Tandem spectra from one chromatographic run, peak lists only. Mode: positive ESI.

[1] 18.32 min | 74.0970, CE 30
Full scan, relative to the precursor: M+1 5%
74.097	999
56.050	62
57.034	30
57.045	11

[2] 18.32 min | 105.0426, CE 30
60.081	999
61.085	754
105.045	721
87.052	555
71.020	505
75.973	483

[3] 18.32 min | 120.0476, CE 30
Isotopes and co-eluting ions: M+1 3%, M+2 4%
120.048	999
96.012	273
96.996	55
102.037	35
78.001	17
78.985	16
100.022	13

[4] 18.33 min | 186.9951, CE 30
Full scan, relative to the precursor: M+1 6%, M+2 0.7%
104.993	999

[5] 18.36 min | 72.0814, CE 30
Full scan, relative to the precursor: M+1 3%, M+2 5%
72.081	999
55.055	209
57.058	65
70.066	18
56.050	12
53.039	9

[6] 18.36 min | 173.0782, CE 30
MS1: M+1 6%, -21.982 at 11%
173.078	999
78.956	24
130.159	24
98.985	16
130.086	14
86.097	11
109.101	11
100.076	10
137.071	8
111.898	8

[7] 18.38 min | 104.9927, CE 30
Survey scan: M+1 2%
61.085	999
75.972	666
87.932	587

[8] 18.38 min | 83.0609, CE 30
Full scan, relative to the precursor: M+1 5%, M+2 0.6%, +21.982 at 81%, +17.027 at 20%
83.061	999
56.050	43

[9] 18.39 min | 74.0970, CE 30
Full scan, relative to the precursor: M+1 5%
74.097	999
56.050	59
57.034	30
57.045	13

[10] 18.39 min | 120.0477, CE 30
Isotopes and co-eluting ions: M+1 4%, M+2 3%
120.048	999
96.012	253
96.996	56
102.037	25
100.022	14
78.985	12
78.001	10
110.060	6

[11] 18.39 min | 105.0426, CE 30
61.085	999
63.965	836
102.066	758

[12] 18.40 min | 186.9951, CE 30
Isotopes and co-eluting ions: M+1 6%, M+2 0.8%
104.993	999

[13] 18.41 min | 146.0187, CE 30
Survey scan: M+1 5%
57.034	999
86.060	271
87.045	251
123.910	210

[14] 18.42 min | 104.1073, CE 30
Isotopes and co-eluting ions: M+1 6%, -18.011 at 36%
104.107	999
60.081	237
58.066	86
59.074	6
86.061	5

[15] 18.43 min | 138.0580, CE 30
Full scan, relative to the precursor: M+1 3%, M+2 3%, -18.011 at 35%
120.048	999
96.996	311
78.985	86
96.012	62
120.011	56
138.055	49
121.101	24

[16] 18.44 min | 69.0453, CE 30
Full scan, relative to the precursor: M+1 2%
69.045	999

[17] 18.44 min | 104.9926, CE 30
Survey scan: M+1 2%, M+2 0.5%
103.055	999
79.055	978
61.085	916
59.069	908
74.902	859

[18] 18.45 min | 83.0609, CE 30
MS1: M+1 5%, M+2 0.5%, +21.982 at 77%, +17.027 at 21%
83.061	999
56.050	47
55.055	6

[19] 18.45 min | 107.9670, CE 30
81.045	999
80.050	383
72.092	217

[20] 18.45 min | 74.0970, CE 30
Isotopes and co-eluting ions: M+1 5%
74.097	999
56.050	62
57.034	29
57.045	15

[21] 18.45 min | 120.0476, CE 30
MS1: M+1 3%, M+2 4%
120.048	999
96.012	264
96.996	54
102.037	32
78.001	20
100.022	13
78.985	13

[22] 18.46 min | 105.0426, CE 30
79.055	999
60.081	525
101.984	483
103.054	466
93.901	422

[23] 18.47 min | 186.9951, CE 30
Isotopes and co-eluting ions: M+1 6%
104.993	999

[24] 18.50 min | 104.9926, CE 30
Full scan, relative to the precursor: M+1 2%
61.085	999
82.917	781
88.101	760

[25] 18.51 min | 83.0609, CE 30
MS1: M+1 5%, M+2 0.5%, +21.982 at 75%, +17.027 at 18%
83.061	999
56.050	49

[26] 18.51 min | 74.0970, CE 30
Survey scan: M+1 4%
74.097	999
56.050	59
57.034	32
57.045	14

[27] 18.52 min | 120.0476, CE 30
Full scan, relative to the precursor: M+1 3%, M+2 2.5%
120.048	999
96.012	261
96.996	60
102.037	37
78.001	18
78.985	14
100.022	14

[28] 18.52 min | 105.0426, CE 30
61.085	999
69.982	757

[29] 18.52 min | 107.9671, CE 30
81.045	999
80.050	421
107.967	226
79.035	204

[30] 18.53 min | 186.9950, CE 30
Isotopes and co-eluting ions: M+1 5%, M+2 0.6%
104.993	999

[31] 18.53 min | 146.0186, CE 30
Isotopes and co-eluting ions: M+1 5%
57.034	999
87.045	483
56.050	471
121.966	456
86.060	376
85.888	306
128.070	255

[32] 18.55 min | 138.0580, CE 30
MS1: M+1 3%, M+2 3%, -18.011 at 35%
120.048	999
96.996	310
78.985	97
96.011	65
120.011	43
138.055	37
115.006	21

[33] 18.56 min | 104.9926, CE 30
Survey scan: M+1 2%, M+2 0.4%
61.085	999
79.055	873
91.020	814
86.055	810

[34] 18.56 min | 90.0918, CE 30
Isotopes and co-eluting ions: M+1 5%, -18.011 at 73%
72.081	999
90.092	539
70.066	73

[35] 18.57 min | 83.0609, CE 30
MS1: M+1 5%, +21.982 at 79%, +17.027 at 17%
83.061	999
56.050	50
55.055	5

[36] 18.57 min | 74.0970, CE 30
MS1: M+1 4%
74.097	999
56.050	59
57.034	29
57.045	12

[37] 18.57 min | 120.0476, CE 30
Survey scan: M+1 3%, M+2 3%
120.048	999
96.012	250
96.996	55
102.037	33
78.001	18
100.022	16
78.985	14
110.060	5

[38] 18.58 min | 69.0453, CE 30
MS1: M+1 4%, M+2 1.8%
69.045	999

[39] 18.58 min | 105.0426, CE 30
61.085	999
79.055	757
99.058	735

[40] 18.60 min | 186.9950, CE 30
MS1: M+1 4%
104.993	999

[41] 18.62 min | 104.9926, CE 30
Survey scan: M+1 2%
60.081	999
103.055	758
58.050	663
85.888	593
69.976	574

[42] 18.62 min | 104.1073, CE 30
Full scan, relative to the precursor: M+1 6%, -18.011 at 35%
104.107	999
60.081	224
58.066	111
86.097	7
59.074	5

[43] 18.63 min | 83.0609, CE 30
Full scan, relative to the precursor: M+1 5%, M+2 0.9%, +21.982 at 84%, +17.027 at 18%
83.061	999
56.050	42

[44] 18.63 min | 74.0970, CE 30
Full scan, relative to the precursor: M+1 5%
74.097	999
56.050	52
57.034	30
57.045	13

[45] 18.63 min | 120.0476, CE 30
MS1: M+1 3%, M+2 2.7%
120.048	999
96.012	271
96.996	56
102.037	34
78.001	19
78.985	14
100.022	12

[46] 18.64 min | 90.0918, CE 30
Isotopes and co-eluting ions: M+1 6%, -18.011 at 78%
72.081	999
90.092	565
70.066	65

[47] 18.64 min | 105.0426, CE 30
61.085	999
84.008	598

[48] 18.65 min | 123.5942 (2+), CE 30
78.063	999
229.155	918
183.149	837
117.102	600
155.118	258
83.061	226
67.055	216
92.079	154
80.050	142
123.594	128

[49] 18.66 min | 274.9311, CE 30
107.967	999
204.102	238
274.932	159
104.993	146
121.856	102
260.187	89
130.967	88
86.906	87

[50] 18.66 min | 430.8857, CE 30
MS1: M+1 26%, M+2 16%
430.887	999
412.875	397
121.116	105
170.195	99
86.960	95

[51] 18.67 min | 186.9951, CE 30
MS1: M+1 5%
104.993	999

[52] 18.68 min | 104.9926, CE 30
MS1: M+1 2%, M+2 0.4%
99.901	999
61.085	961
89.059	820

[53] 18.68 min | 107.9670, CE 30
81.045	999
80.050	330
53.039	259
82.942	197

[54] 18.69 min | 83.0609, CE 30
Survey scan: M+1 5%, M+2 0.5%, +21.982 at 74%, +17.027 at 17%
83.061	999
56.050	46
55.055	7

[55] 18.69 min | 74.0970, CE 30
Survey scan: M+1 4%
74.097	999
56.050	59
57.034	30
57.045	16

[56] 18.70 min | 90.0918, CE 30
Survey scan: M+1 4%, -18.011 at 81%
72.081	999
90.092	553
70.066	83

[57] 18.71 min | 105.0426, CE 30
70.994	999
77.927	977
60.081	917

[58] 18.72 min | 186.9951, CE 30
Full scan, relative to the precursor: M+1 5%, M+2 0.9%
104.993	999

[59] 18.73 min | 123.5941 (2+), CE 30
78.063	999
229.155	914
183.149	777
117.102	661
155.118	270
83.061	227
67.055	207
123.594	154
92.079	151
58.066	111

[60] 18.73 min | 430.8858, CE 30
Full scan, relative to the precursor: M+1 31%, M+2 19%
430.886	999
412.875	207
290.733	125
135.041	121
69.078	121
127.155	117
187.220	112
108.974	111
52.037	110
348.940	110

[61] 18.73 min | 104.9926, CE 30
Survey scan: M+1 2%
61.085	999
59.071	844
64.004	837

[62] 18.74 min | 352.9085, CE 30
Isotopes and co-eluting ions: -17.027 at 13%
352.909	999
268.163	517
209.089	399
271.245	270
75.880	172
223.848	152
263.028	151
185.960	148
176.148	146
70.915	143

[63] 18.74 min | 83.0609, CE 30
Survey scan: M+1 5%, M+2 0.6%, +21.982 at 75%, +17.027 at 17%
83.061	999
56.050	48
55.055	6

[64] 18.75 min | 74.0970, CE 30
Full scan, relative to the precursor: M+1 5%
74.097	999
56.050	61
57.034	32
57.045	14

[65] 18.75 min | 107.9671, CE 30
81.045	999
80.050	523
87.892	230

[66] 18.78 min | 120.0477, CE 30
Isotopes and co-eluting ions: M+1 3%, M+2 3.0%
120.048	999
96.012	283
96.996	58
102.037	32
100.022	17
78.001	17
78.985	14
110.060	6
102.092	6

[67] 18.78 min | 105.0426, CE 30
79.055	999
61.085	808
103.054	676
98.941	652

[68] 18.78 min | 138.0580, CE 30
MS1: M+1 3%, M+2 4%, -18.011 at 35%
120.048	999
96.996	305
78.985	93
96.012	60
120.011	55
138.055	30
138.059	21

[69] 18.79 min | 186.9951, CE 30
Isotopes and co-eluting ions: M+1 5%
104.993	999

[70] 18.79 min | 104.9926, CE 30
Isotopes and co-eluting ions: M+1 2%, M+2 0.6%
69.031	999
61.085	973

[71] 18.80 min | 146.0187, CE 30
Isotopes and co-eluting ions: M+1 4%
57.034	999
87.044	554
128.070	362

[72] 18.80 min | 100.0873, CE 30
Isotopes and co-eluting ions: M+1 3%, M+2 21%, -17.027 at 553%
83.061	999
100.087	578
56.050	120
83.086	67
55.055	59
57.045	35
72.081	33
82.066	23

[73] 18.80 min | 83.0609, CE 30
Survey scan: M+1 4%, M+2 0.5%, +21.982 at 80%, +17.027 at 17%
83.061	999
56.050	42
55.055	6

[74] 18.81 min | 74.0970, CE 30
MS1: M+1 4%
74.097	999
56.050	64
57.034	30
57.045	19

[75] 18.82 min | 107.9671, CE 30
81.045	999
80.050	548
73.950	197

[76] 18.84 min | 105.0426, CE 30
103.055	999
61.085	911
60.081	648
55.980	546
65.974	534
65.003	531

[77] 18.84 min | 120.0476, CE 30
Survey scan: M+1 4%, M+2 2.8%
120.048	999
96.012	263
96.996	53
102.037	35
78.001	15
78.985	13
100.022	12

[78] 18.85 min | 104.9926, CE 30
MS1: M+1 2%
103.054	999
83.108	618

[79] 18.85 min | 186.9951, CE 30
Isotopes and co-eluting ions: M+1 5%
104.993	999

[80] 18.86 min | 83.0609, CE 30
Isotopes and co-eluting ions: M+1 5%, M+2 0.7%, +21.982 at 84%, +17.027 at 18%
83.061	999
56.050	42

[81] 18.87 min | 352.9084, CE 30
352.908	999
271.246	532
185.960	201
104.993	195
328.863	178
199.094	165
147.896	145
220.908	136
211.236	135

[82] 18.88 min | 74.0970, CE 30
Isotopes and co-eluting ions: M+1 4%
74.097	999
56.050	59
57.034	30
57.045	15

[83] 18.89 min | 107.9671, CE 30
81.045	999
80.050	630
107.967	292
93.058	203
96.090	200
55.908	190

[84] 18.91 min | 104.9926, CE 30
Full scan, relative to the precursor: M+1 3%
65.989	999
103.054	993
60.081	975
80.055	905
64.955	807

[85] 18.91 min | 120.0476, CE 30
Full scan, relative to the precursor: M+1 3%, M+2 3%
120.048	999
96.012	263
96.996	52
102.037	34
78.001	16
100.022	15
78.985	10

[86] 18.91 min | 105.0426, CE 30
61.085	999
60.081	669
103.055	603
79.055	369
61.970	311
87.104	305

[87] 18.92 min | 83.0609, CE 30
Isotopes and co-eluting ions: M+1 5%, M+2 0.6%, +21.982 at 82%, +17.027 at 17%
83.061	999
56.050	48
55.055	5

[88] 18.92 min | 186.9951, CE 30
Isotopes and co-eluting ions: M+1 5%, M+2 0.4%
104.993	999

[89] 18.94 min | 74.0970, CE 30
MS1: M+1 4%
74.097	999
56.050	63
57.034	31
57.045	15

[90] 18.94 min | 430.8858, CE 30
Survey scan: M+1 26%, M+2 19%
430.886	999
412.876	160
338.053	97
238.736	74

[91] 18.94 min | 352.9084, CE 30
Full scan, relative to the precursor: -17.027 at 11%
352.909	999
271.246	257
334.899	151
185.959	143
201.068	107
67.949	105

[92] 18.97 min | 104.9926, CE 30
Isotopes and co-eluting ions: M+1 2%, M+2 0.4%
60.081	999
103.054	938
79.055	703

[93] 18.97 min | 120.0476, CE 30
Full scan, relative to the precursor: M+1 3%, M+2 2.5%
120.048	999
96.012	262
96.996	51
102.037	33
78.001	15
100.022	13
78.985	11

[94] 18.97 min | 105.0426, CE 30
61.085	999
79.055	692
61.904	414

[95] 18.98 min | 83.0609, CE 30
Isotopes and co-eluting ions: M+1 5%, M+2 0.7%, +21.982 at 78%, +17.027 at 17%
83.061	999
56.050	43
55.055	5

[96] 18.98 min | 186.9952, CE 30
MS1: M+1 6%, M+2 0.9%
104.993	999

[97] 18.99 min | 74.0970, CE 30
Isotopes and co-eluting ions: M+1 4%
74.097	999
56.050	65
57.034	33
57.045	15

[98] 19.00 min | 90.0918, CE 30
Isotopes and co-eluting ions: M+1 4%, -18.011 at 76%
72.081	999
90.092	567
70.066	73

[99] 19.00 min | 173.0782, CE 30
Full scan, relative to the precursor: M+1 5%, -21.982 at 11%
173.078	999
130.159	20
78.956	20
130.086	14
57.071	12
86.097	10
112.154	9
67.005	9

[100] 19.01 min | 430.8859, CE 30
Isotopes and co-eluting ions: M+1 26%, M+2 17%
430.886	999
412.874	275
198.130	79
307.159	79
348.967	75
172.129	69
141.018	68

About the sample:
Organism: Mus musculus
Instrument: Thermo Q Exactive HF-X Orbitrap
Material: Liver
Treatment: fasting 18 h
Method: HILIC positive mode
Extract: acetonitrile/methanol/water 4/4/2
Genotype: hepatic Pptc7 knockout
Project: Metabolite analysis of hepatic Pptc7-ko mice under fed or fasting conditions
